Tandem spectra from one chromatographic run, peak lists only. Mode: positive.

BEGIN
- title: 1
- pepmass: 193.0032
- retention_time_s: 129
Peak m/z | Height
84.9581 | 279
105.0090 | 167
105.0335 | 345
116.9633 | 185
128.9851 | 254
132.0061 | 143
136.0480 | 143
146.9970 | 362
148.9745 | 209
164.9863 | 394
165.0105 | 178
174.9899 | 474
183.0125 | 317
193.0029 | 1000
END

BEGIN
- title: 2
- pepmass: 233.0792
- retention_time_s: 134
Peak m/z | Height
84.9600 | 357
98.9891 | 88
134.9700 | 110
134.9991 | 81
145.0252 | 146
160.9888 | 79
162.9698 | 125
165.0060 | 85
174.9916 | 94
181.0407 | 186
186.9589 | 81
190.9669 | 133
206.0307 | 101
233.0809 | 1000
END

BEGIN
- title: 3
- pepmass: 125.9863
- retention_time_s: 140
Peak m/z | Height
82.0268 | 76
82.0650 | 118
82.9860 | 76
84.9602 | 1000
88.9314 | 141
102.9676 | 83
103.9758 | 57
105.0374 | 123
110.9752 | 94
115.0079 | 52
120.9607 | 80
END

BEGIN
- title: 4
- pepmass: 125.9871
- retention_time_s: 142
Peak m/z | Height
80.0477 | 68
80.9905 | 71
81.0697 | 198
82.0631 | 45
84.0766 | 82
84.9599 | 1000
87.0281 | 73
88.0230 | 130
89.9395 | 104
93.9544 | 93
102.9706 | 90
105.0378 | 113
109.0302 | 138
124.0361 | 136
END

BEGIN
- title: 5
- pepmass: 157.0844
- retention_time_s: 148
Peak m/z | Height
77.0057 | 75
81.0689 | 50
96.0875 | 51
112.0776 | 54
113.0591 | 51
113.9681 | 43
115.9414 | 64
120.0385 | 78
131.0003 | 48
137.0258 | 93
138.0505 | 48
139.0304 | 54
150.9712 | 54
157.0841 | 1000
END

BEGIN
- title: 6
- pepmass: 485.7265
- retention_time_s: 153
Peak m/z | Height
84.0463 | 662
126.0538 | 793
138.0561 | 1000
144.0637 | 434
171.0759 | 320
186.0771 | 890
187.0812 | 260
189.0826 | 345
201.1238 | 313
204.0886 | 569
229.1232 | 388
316.1537 | 359
399.1950 | 413
417.2010 | 299
END

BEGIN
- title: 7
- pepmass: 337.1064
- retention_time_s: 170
Peak m/z | Height
81.0693 | 64
109.1038 | 80
113.0609 | 63
120.0812 | 121
121.0655 | 86
145.1031 | 69
154.0898 | 70
176.0766 | 77
178.0967 | 71
217.0972 | 71
243.1218 | 132
300.1834 | 67
335.1873 | 93
337.1053 | 1000
END

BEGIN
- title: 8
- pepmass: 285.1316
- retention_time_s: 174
Peak m/z | Height
115.0740 | 85
121.0660 | 106
123.0398 | 88
123.1159 | 117
137.0954 | 109
153.0918 | 99
165.0388 | 89
183.1078 | 91
240.1983 | 127
252.1734 | 88
266.1420 | 117
267.1664 | 111
283.2133 | 94
285.1355 | 1000
END

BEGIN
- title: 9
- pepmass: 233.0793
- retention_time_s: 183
Peak m/z | Height
87.9913 | 105
98.0623 | 116
105.0390 | 125
120.0826 | 207
123.0797 | 204
128.0485 | 139
159.1165 | 153
161.0558 | 116
168.1132 | 130
173.0419 | 116
203.0827 | 105
205.0814 | 139
212.1040 | 130
233.0800 | 1000
END

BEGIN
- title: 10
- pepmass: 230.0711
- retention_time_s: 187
Peak m/z | Height
105.0331 | 1000
106.0360 | 348
119.0860 | 69
145.0142 | 59
149.0585 | 318
150.0646 | 603
160.9904 | 61
179.0026 | 212
197.0105 | 173
207.0563 | 71
215.0247 | 254
225.0696 | 66
226.0652 | 65
230.0732 | 203
END

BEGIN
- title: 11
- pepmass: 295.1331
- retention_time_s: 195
Peak m/z | Height
107.0484 | 209
133.0654 | 321
165.0710 | 316
189.0696 | 184
211.0765 | 1000
212.0793 | 201
219.0808 | 218
237.0946 | 571
249.0894 | 184
253.0849 | 202
259.1174 | 284
277.1245 | 801
278.1240 | 202
295.1347 | 412
END

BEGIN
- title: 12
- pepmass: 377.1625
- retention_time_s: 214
Peak m/z | Height
105.0335 | 83
160.9913 | 151
179.0022 | 126
191.0598 | 41
197.0130 | 169
197.0868 | 61
206.0885 | 68
209.0700 | 24
215.0233 | 213
258.1016 | 1000
259.1053 | 37
277.0799 | 26
295.0869 | 98
313.0998 | 24
END

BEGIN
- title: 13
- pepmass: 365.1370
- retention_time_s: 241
Peak m/z | Height
95.0494 | 134
95.0863 | 112
149.0239 | 51
149.0600 | 103
167.1109 | 50
196.1170 | 53
201.1093 | 118
239.0011 | 52
251.0983 | 52
331.2047 | 66
363.1776 | 87
363.2212 | 98
363.2538 | 63
365.1352 | 1000
END

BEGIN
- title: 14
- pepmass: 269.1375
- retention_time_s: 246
Peak m/z | Height
79.0537 | 93
109.0461 | 84
127.0066 | 82
128.9946 | 124
139.0024 | 82
155.0486 | 86
179.1041 | 95
192.1028 | 84
195.0601 | 93
198.1011 | 91
219.0554 | 82
221.0422 | 102
225.0992 | 155
269.1370 | 1000
END

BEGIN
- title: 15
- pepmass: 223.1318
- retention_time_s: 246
Peak m/z | Height
105.0729 | 228
119.0045 | 138
121.0121 | 141
145.0283 | 124
147.0395 | 183
147.0659 | 128
149.0269 | 231
152.0454 | 193
178.1235 | 124
198.9763 | 148
210.1250 | 262
220.0535 | 128
221.0834 | 179
223.1357 | 1000
END

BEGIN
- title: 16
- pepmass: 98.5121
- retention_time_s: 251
Peak m/z | Height
77.9976 | 261
82.0644 | 261
85.0248 | 413
87.0042 | 551
87.0968 | 326
88.0004 | 225
91.8988 | 290
94.0158 | 239
96.0104 | 1000
END

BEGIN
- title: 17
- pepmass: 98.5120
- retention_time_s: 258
Peak m/z | Height
77.9972 | 369
86.0069 | 631
87.0041 | 1000
90.9512 | 615
97.0060 | 631
END

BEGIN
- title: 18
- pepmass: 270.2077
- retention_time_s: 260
Peak m/z | Height
81.0710 | 58
95.0907 | 58
97.1024 | 82
98.0587 | 83
109.1002 | 68
111.1082 | 72
141.1272 | 104
149.0681 | 71
169.0997 | 66
193.1929 | 61
242.2138 | 73
250.1305 | 69
252.1966 | 100
270.2093 | 1000
END

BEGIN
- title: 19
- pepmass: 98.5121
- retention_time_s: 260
Peak m/z | Height
77.9987 | 339
81.0718 | 192
85.0156 | 205
87.0070 | 415
96.0098 | 1000
END

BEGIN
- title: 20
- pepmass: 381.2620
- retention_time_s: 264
Peak m/z | Height
85.0276 | 60
107.0794 | 37
111.1194 | 33
121.0992 | 33
128.1030 | 35
151.0851 | 43
156.0923 | 46
172.9489 | 34
209.0513 | 45
231.1360 | 34
275.0779 | 35
365.1919 | 34
379.2323 | 58
381.2613 | 1000
END

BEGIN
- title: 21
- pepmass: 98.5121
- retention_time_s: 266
Peak m/z | Height
77.9709 | 409
82.0638 | 376
87.0046 | 882
96.0096 | 1000
END

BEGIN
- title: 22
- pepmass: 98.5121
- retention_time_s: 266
Peak m/z | Height
83.0486 | 264
85.0220 | 360
87.0036 | 1000
95.9833 | 256
96.0104 | 704
END

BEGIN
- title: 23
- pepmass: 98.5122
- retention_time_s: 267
Peak m/z | Height
87.0037 | 317
96.0098 | 1000
97.0081 | 270
END

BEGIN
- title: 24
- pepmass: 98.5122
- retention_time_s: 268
Peak m/z | Height
85.0214 | 230
86.0060 | 790
87.0054 | 1000
88.0049 | 340
96.0067 | 420
97.0072 | 350
END

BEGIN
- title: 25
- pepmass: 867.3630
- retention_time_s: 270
Peak m/z | Height
117.0674 | 114
119.0867 | 129
129.0674 | 102
130.0726 | 92
143.0863 | 147
179.0870 | 163
195.1194 | 109
221.1301 | 102
237.1066 | 104
326.1912 | 94
567.2535 | 216
627.2848 | 156
687.3120 | 142
867.3625 | 1000
END

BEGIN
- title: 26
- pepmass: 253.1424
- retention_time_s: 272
Peak m/z | Height
84.9609 | 75
100.0729 | 56
119.0521 | 180
121.0233 | 66
121.0989 | 88
133.0158 | 58
137.0975 | 72
145.0635 | 70
160.1230 | 59
179.1516 | 73
231.0493 | 70
234.1899 | 75
240.0860 | 102
253.1397 | 1000
END

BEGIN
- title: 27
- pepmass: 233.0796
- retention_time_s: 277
Peak m/z | Height
95.0858 | 165
105.0371 | 68
106.0346 | 51
126.0970 | 53
126.9727 | 86
131.9669 | 62
144.0414 | 68
191.0340 | 121
192.9740 | 82
195.9554 | 84
197.0105 | 68
200.1476 | 62
231.0709 | 99
233.0770 | 1000
END

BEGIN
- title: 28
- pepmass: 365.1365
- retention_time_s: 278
Peak m/z | Height
105.0706 | 64
141.0738 | 54
147.1125 | 60
175.0330 | 58
230.0717 | 65
235.0891 | 57
237.1139 | 58
237.1328 | 62
247.1990 | 61
311.8589 | 53
328.2757 | 53
330.2297 | 84
363.2151 | 67
365.1396 | 1000
END

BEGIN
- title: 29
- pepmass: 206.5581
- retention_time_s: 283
Peak m/z | Height
81.0328 | 47
105.0334 | 1000
106.0371 | 89
145.1048 | 31
147.9806 | 29
149.0926 | 26
160.9908 | 56
163.1193 | 32
165.9947 | 30
178.9996 | 61
181.0385 | 32
182.9822 | 39
184.0148 | 31
197.0141 | 244
END

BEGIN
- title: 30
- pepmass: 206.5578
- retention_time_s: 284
Peak m/z | Height
81.0346 | 31
105.0330 | 1000
106.0347 | 173
143.9952 | 30
147.9822 | 44
160.9906 | 139
161.9934 | 44
165.0194 | 31
169.9636 | 30
179.0042 | 48
182.9633 | 33
197.0139 | 304
202.9875 | 31
204.9747 | 32
END

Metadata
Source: Homo sapiens
MS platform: maXis
Extract: ethanol extraction
Material: stool
Clinical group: rotavirus vaccine non-responder
Recent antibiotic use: <1 week
Data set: CMI - UVA Fecal Metabolomics 10.11.2018
